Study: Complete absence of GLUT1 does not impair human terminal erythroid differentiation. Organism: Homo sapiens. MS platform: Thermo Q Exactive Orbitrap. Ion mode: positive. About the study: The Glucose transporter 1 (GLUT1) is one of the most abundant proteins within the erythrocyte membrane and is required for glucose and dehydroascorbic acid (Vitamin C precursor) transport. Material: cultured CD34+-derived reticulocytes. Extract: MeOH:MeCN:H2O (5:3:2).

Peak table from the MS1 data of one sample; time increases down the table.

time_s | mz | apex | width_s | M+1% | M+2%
109 | 112.967 | 1.1e5 | 9 | - | -
109 | 95.086 | 1.1e5 | 4 | - | -
109 | 309.167 | 9.6e4 | 3 | - | -
109 | 170.154 | 8.4e4 | 2 | - | -
109 | 135.117 | 8.3e4 | 4 | - | -
109 | 229.143 | 8.1e4 | 2 | - | -
109 | 222.076 | 6.4e4 | 2 | - | -
109 | 101.509 | 5.1e4 | 8 | - | -
109 | 97.515 | 4.7e4 | 8 | - | -
109 | 174.953 | 4.6e4 | 12 | - | -
109 | 126.972 | 4.0e4 | 8 | - | -
109 | 165.983 | 4.0e4 | 9 | - | -
109 | 199.180 | 3.4e4 | 13 | - | -
109 | 100.012 | 3.1e4 | 8 | - | -
109 | 163.112 | 2.0e4 | 3 | - | -
109 | 167.999 | 1.9e4 | 6 | - | -
109 | 372.101 | 1.9e4 | 4 | - | -
109 | 142.948 | 1.9e4 | 3 | - | -
109 | 281.173 | 1.8e4 | 4 | - | -
109 | 128.107 | 1.6e4 | 4 | - | -
109 | 236.957 | 1.6e4 | 2 | - | -
110 | 394.235 | 2.2e5 | 2 | - | -
110 | 225.043 | 1.2e5 | 2 | - | -
110 | 109.023 | 9.3e4 | 11 | - | -
110 | 126.968 | 7.2e4 | 8 | - | -
110 | 79.000 | 5.9e4 | 8 | - | -
110 | 339.141 | 5.5e4 | 2 | - | -
110 | 291.195 | 5.3e4 | 4 | - | -
110 | 162.076 | 4.6e4 | 11 | - | -
110 | 135.926 | 3.9e4 | 7 | - | -
110 | 125.964 | 3.3e4 | 8 | - | -
110 | 82.946 | 3.3e4 | 11 | - | -
110 | 153.055 | 2.9e4 | 4 | - | -
110 | 269.174 | 2.7e4 | 8 | - | -
110 | 191.071 | 2.5e5 | 2 | - | -
110 | 73.048 | 2.0e5 | 6 | - | -
110 | 174.040 | 1.8e5 | 2 | - | -
110 | 113.017 | 1.7e5 | 8 | - | -
110 | 192.051 | 1.7e5 | 2 | - | -
110 | 110.522 | 1.2e5 | 6 | - | -
110 | 251.164 | 9.9e4 | 3 | - | -
110 | 168.055 | 8.6e4 | 2 | - | -
110 | 98.962 | 8.3e4 | 8 | - | -
110 | 143.981 | 6.5e4 | 8 | - | -
110 | 202.216 | 6.4e4 | 1 | - | -
110 | 153.091 | 6.2e4 | 10 | - | -
110 | 75.027 | 6.1e4 | 2 | - | -
110 | 314.232 | 5.4e4 | 2 | - | -
110 | 69.995 | 5.4e4 | 7 | - | -
110 | 92.504 | 4.8e4 | 8 | - | -
110 | 68.994 | 4.7e4 | 14 | - | -
110 | 88.510 | 4.6e4 | 12 | - | -
110 | 90.009 | 4.4e4 | 7 | - | -
110 | 165.091 | 4.3e4 | 6 | - | -
110 | 131.118 | 4.2e4 | 10 | - | -
110 | 193.083 | 3.9e4 | 2 | - | -
110 | 142.991 | 2.8e4 | 7 | - | -
110 | 143.107 | 2.7e4 | 9 | - | -
110 | 160.984 | 2.4e4 | 7 | - | -
110 | 118.968 | 2.4e4 | 6 | - | -
110 | 137.923 | 2.3e4 | 5 | - | -
110 | 135.927 | 1.9e4 | 6 | - | -
111 | 116.071 | 2.1e5 | 13 | - | -
111 | 151.112 | 1.3e5 | 2 | - | -
111 | 169.122 | 1.3e5 | 2 | - | -
111 | 184.058 | 1.2e5 | 9 | - | -
111 | 186.981 | 1.2e5 | 8 | - | -
111 | 199.169 | 1.2e5 | 2 | - | -
111 | 116.972 | 1.2e5 | 8 | - | -
111 | 143.959 | 1.2e5 | 8 | - | -
111 | 240.086 | 1.1e5 | 3 | - | -
111 | 111.519 | 1.1e5 | 7 | - | -
111 | 133.930 | 1.0e5 | 8 | - | -
111 | 396.251 | 1.0e5 | 2 | - | -
111 | 202.180 | 9.9e4 | 2 | - | -
111 | 345.227 | 6.9e4 | 3 | - | -
111 | 140.951 | 6.7e4 | 9 | - | -
111 | 123.081 | 6.4e4 | 11 | - | -
111 | 91.009 | 5.6e4 | 7 | - | -
111 | 239.162 | 5.5e4 | 4 | - | -
111 | 208.131 | 5.4e4 | 3 | - | -
111 | 108.023 | 5.3e4 | 9 | - | -
111 | 195.993 | 4.4e4 | 10 | - | -
111 | 224.128 | 4.4e4 | 10 | - | -
111 | 100.957 | 3.4e4 | 8 | - | -
111 | 119.957 | 2.7e4 | 6 | - | -
111 | 128.963 | 2.5e4 | 8 | - | -
111 | 171.959 | 2.5e4 | 8 | - | -
111 | 92.007 | 2.3e4 | 6 | - | -
111 | 137.964 | 2.3e4 | 11 | - | -
111 | 110.519 | 2.3e4 | 6 | - | -
111 | 383.259 | 2.1e4 | 2 | - | -
111 | 188.978 | 1.9e4 | 6 | - | -
111 | 135.003 | 1.8e4 | 9 | - | -
111 | 463.130 | 1.6e4 | 3 | - | -
111 | 174.957 | 2.3e5 | 8 | - | -
111 | 182.985 | 2.0e5 | 10 | - | -
111 | 158.986 | 1.4e5 | 8 | - | -
111 | 496.339 | 1.2e5 | 10 | 26 | -
111 | 112.520 | 9.0e4 | 5 | - | -
111 | 184.097 | 8.9e4 | 1 | - | -
111 | 300.289 | 8.4e4 | 1 | - | -
111 | 80.949 | 7.9e4 | 12 | - | -
111 | 176.953 | 7.6e4 | 9 | - | -
111 | 138.995 | 6.0e4 | 10 | - | -
111 | 139.112 | 5.7e4 | 8 | - | -
111 | 152.071 | 5.5e4 | 3 | - | -
111 | 145.954 | 5.4e4 | 8 | - | -
111 | 178.991 | 5.3e4 | 10 | - | -
111 | 461.126 | 4.9e4 | 2 | 68 | -
111 | 197.117 | 4.3e4 | 7 | - | -
111 | 138.980 | 4.0e4 | 8 | - | -
111 | 100.076 | 3.9e4 | 9 | - | -
111 | 181.988 | 3.7e4 | 8 | - | -
111 | 159.969 | 3.5e4 | 11 | - | -
111 | 140.962 | 3.3e4 | 7 | - | -
111 | 193.122 | 3.3e4 | 11 | - | -
111 | 307.151 | 2.7e4 | 6 | - | -
111 | 194.118 | 2.5e4 | 7 | - | -
111 | 142.984 | 2.5e4 | 6 | - | -
111 | 217.979 | 2.3e4 | 6 | - | -
111 | 221.153 | 2.3e4 | 9 | - | -
111 | 132.077 | 2.1e4 | 38 | - | -
111 | 226.012 | 2.1e4 | 6 | - | -
111 | 161.970 | 2.0e4 | 7 | - | -
111 | 518.322 | 2.0e4 | 6 | - | -
111 | 331.209 | 1.9e5 | 2 | - | -
111 | 127.112 | 1.6e5 | 2 | - | -
111 | 382.271 | 1.2e5 | 12 | - | -
111 | 166.086 | 9.5e4 | 2 | - | -
111 | 267.158 | 8.4e4 | 5 | - | -
111 | 217.107 | 7.9e4 | 2 | - | -
111 | 140.996 | 6.3e4 | 8 | - | -
111 | 195.099 | 6.2e4 | 2 | - | -
111 | 239.089 | 4.7e4 | 2 | - | -
111 | 178.949 | 4.3e4 | 7 | - | -
111 | 215.983 | 3.9e4 | 7 | - | -
111 | 209.013 | 3.8e4 | 7 | - | -
111 | 145.122 | 3.5e4 | 3 | - | -
111 | 115.077 | 3.4e4 | 3 | - | -
111 | 552.329 | 3.0e4 | 2 | - | -
111 | 125.972 | 2.9e4 | 8 | - | -
111 | 155.994 | 2.4e4 | 9 | - | -
111 | 97.969 | 2.3e4 | 7 | - | -
111 | 157.988 | 2.0e4 | 3 | - | -
111 | 226.216 | 1.7e4 | 4 | - | -
112 | 522.355 | 2.3e5 | 5 | 31 | -
112 | 212.164 | 2.3e5 | 2 | - | -
112 | 146.060 | 2.0e5 | 2 | - | -
112 | 316.248 | 1.5e5 | 1 | - | -
112 | 107.071 | 1.3e5 | 2 | - | -
112 | 328.248 | 1.2e5 | 2 | - | -
112 | 207.017 | 8.7e4 | 8 | - | -
112 | 252.157 | 8.7e4 | 2 | - | -
112 | 181.014 | 8.3e4 | 7 | - | -
112 | 279.204 | 8.0e4 | 2 | - | -
112 | 89.060 | 7.5e4 | 2 | - | -
112 | 118.065 | 7.5e4 | 8 | - | -
112 | 230.175 | 6.9e4 | 2 | - | -
112 | 153.993 | 5.5e4 | 8 | - | -
112 | 167.986 | 4.7e4 | 7 | - | -
112 | 331.128 | 4.4e4 | 2 | - | -
112 | 183.010 | 3.4e4 | 7 | - | -
112 | 149.988 | 3.4e4 | 8 | - | -
112 | 371.240 | 3.2e4 | 2 | - | -
112 | 466.329 | 3.2e4 | 5 | - | -
112 | 142.123 | 2.8e4 | 3 | - | -
112 | 150.996 | 2.2e4 | 4 | - | -
112 | 90.092 | 1.9e4 | 13 | - | -
112 | 113.519 | 1.8e4 | 4 | - | -
112 | 111.522 | 2.7e5 | 8 | - | -
112 | 367.209 | 1.7e5 | 2 | - | -
112 | 261.017 | 1.7e5 | 2 | - | -
112 | 131.534 | 1.6e5 | 7 | - | -
112 | 207.159 | 1.4e5 | 2 | - | -
112 | 327.216 | 1.1e5 | 2 | - | -
112 | 112.520 | 9.8e4 | 4 | - | -
112 | 196.097 | 9.1e4 | 2 | - | -
112 | 180.065 | 8.0e4 | 2 | - | -
112 | 480.344 | 7.3e4 | 4 | - | -
112 | 132.531 | 6.3e4 | 7 | - | -
112 | 275.196 | 6.2e4 | 2 | - | -
112 | 544.337 | 5.5e4 | 5 | - | -
112 | 186.222 | 5.4e4 | 1 | - | -
112 | 130.522 | 4.4e4 | 10 | - | -
112 | 207.099 | 3.4e4 | 3 | - | -
112 | 225.149 | 2.9e4 | 12 | - | -
112 | 207.138 | 2.7e4 | 11 | - | -
112 | 92.038 | 2.3e4 | 10 | - | -
112 | 265.141 | 2.3e4 | 11 | - | -
112 | 241.143 | 1.8e4 | 4 | - | -
112 | 191.106 | 1.7e4 | 4 | - | -
113 | 353.116 | 2.4e5 | 2 | - | -
113 | 165.991 | 1.1e5 | 8 | - | -
113 | 159.065 | 9.9e4 | 1 | - | -
113 | 550.161 | 8.9e4 | 2 | - | -
113 | 152.016 | 5.1e4 | 4 | - | -
113 | 114.017 | 4.2e4 | 8 | - | -
113 | 318.279 | 3.0e4 | 5 | - | -
113 | 213.185 | 2.6e4 | 5 | - | -
